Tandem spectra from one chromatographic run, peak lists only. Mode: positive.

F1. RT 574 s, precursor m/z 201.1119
small (up to 10%) | 169.018, 146.986, 101.104
large (over 10%) | 183.081, 129.051, 111.064

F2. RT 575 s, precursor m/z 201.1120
small (up to 10%) | 169.096, 155.075, 147.060
large (over 10%) | 183.090, 129.084, 111.108

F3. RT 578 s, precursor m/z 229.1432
small (up to 10%) | 211.884, 197.083, 111.122
large (over 10%) | 211.160, 193.111, 181.142, 147.096, 129.100

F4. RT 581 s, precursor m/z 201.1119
small (up to 10%) | 173.082, 169.086, 155.052, 147.107, 101.098
large (over 10%) | 183.134, 129.117, 111.100

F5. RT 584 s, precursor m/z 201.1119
small (up to 10%) | 184.097, 157.094, 155.007, 147.050, 101.119
large (over 10%) | 183.113, 169.057, 129.093, 111.108

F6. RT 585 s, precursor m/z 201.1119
small (up to 10%) | 173.146, 169.055, 147.099
large (over 10%) | 183.154, 129.088, 111.142

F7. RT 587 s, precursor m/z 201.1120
small (up to 10%) | 184.099, 173.062, 169.034, 155.064, 147.082
large (over 10%) | 183.106, 129.088, 111.097

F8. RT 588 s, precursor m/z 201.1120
small (up to 10%) | 184.129, 173.104, 155.130, 147.075
large (over 10%) | 183.120, 169.055, 129.088, 111.100

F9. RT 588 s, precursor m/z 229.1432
small (up to 10%) | 197.134, 141.139, 111.077
large (over 10%) | 211.151, 193.128, 147.096, 129.104

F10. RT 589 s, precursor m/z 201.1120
small (up to 10%) | 173.096, 169.030, 147.062
large (over 10%) | 183.110, 129.054, 111.098

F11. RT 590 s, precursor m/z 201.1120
small (up to 10%) | 173.137, 169.025, 147.003
large (over 10%) | 183.109, 129.090, 111.122

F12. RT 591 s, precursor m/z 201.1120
small (up to 10%) | 173.141, 169.048, 147.075
large (over 10%) | 183.064, 129.076, 111.100

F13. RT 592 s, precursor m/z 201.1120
small (up to 10%) | 173.102, 169.107, 155.026, 147.066
large (over 10%) | 183.119, 129.087, 111.117

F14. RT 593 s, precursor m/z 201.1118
small (up to 10%) | 173.066, 169.026, 155.084, 147.147, 101.140
large (over 10%) | 183.062, 129.045, 111.101

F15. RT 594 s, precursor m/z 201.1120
small (up to 10%) | 173.092, 169.026, 157.049, 155.157, 147.090
large (over 10%) | 183.116, 129.082, 111.066

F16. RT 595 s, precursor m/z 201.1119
small (up to 10%) | 173.069, 169.057, 155.106, 147.098
large (over 10%) | 183.087, 129.044, 111.086

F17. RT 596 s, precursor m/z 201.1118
small (up to 10%) | 173.127, 155.105, 147.083
large (over 10%) | 183.078, 169.081, 129.075, 111.081

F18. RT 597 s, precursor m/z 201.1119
small (up to 10%) | 173.064, 169.010, 155.065, 147.048
large (over 10%) | 183.077, 129.044, 111.046

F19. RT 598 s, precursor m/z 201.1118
small (up to 10%) | 173.114, 155.084, 147.162
large (over 10%) | 183.129, 169.101, 129.104

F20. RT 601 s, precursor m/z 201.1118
small (up to 10%) | 173.181, 169.048, 159.114, 155.067, 147.024
large (over 10%) | 183.092, 129.092, 111.089

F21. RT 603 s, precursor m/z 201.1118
small (up to 10%) | 169.079, 159.161, 155.100, 147.151
large (over 10%) | 183.091, 173.043, 129.055, 111.065

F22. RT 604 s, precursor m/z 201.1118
small (up to 10%) | 169.007, 159.082, 157.002, 155.046, 147.013, 101.088
large (over 10%) | 183.077, 173.073, 129.037, 111.072

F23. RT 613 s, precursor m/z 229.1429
small (up to 10%) | 202.139, 197.070, 193.104, 111.124
large (over 10%) | 211.134, 147.044, 129.100

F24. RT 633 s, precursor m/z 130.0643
small (up to 10%) | 99.080, 98.059, 86.121
large (over 10%) | 102.129, 86.997, 84.112

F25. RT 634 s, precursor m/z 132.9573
small (up to 10%) | 91.109, 88.016
large (over 10%) | 105.112, 100.999, 88.942, 87.076

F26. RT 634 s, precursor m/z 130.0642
small (up to 10%) | 99.085, 98.091, 88.016, 86.033, 70.061
large (over 10%) | 113.071, 112.055, 87.034, 85.092, 84.076, 74.091

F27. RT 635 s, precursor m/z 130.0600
small (up to 10%) | 99.082
large (over 10%) | 113.136, 102.136, 98.095, 88.107, 86.965, 86.104, 85.091, 84.011, 74.062

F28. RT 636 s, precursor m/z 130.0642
small (up to 10%) | 85.009
large (over 10%) | 113.146, 112.072, 102.058, 88.044, 87.045, 86.053, 84.038

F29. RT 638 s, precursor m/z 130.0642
small (up to 10%) | 95.115
large (over 10%) | 113.154, 112.117, 102.129, 99.123, 98.074, 88.088, 87.027, 86.081, 85.101

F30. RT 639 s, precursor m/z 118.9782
large (over 10%) | 91.113, 88.970, 87.054

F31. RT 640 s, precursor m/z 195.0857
small (up to 10%) | 178.153, 168.160, 166.192, 159.137, 152.117, 150.161, 145.087, 137.043, 136.174, 81.095
large (over 10%) | 177.115, 167.142, 165.056, 163.064, 153.150, 151.123, 149.135, 139.167, 138.083, 133.066

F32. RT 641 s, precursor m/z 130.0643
small (up to 10%) | 103.093, 99.115, 91.036, 85.053
large (over 10%) | 113.096, 112.099, 98.129, 86.992, 84.107

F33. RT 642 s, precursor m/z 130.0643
small (up to 10%) | 86.059
large (over 10%) | 113.113, 102.105, 98.129, 87.065, 85.052, 84.027

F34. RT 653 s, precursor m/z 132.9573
small (up to 10%) | 91.103, 87.071
large (over 10%) | 105.101, 100.995, 88.971

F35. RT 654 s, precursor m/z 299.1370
small (up to 10%) | 272.208, 256.218, 253.210, 238.188, 227.178, 225.156, 212.149, 211.153, 198.127
large (over 10%) | 284.193, 282.197, 281.247, 271.233, 257.202, 255.216, 254.208, 240.169, 239.180, 226.159

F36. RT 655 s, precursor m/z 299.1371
small (up to 10%) | 269.221, 256.190, 253.205, 238.207, 227.165, 225.191, 212.154, 211.151, 198.104
large (over 10%) | 284.200, 282.217, 281.238, 272.239, 271.235, 257.224, 255.225, 254.219, 240.191, 239.191, 226.167

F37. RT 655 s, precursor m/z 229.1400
small (up to 10%) | 201.133, 199.086, 197.088, 193.119, 187.108, 169.215
large (over 10%) | 211.125, 147.057, 129.059

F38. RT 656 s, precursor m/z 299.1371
small (up to 10%) | 256.227, 253.214, 238.206, 227.180, 225.175, 212.169, 211.161, 198.133
large (over 10%) | 284.217, 282.198, 281.264, 272.215, 271.243, 257.218, 255.249, 254.203, 240.189, 239.219, 226.188

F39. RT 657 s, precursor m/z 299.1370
small (up to 10%) | 269.215, 256.205, 253.198, 238.164, 227.184, 225.164, 212.173, 211.140, 198.202
large (over 10%) | 284.172, 282.208, 281.247, 272.215, 271.203, 257.201, 255.207, 254.195, 240.176, 239.170, 226.173

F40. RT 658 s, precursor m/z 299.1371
small (up to 10%) | 269.216, 256.192, 253.252, 238.179, 227.158, 225.131, 212.155, 211.151, 198.122
large (over 10%) | 284.221, 282.204, 281.248, 272.214, 271.220, 257.205, 255.214, 254.214, 240.196, 239.205, 226.140

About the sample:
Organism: Homo sapiens
MS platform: LTQ Orbitrap Velos (Thermo Scientific)
Preparation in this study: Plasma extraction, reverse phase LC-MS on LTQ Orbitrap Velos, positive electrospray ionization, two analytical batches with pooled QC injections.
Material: maternal plasma
Dataset: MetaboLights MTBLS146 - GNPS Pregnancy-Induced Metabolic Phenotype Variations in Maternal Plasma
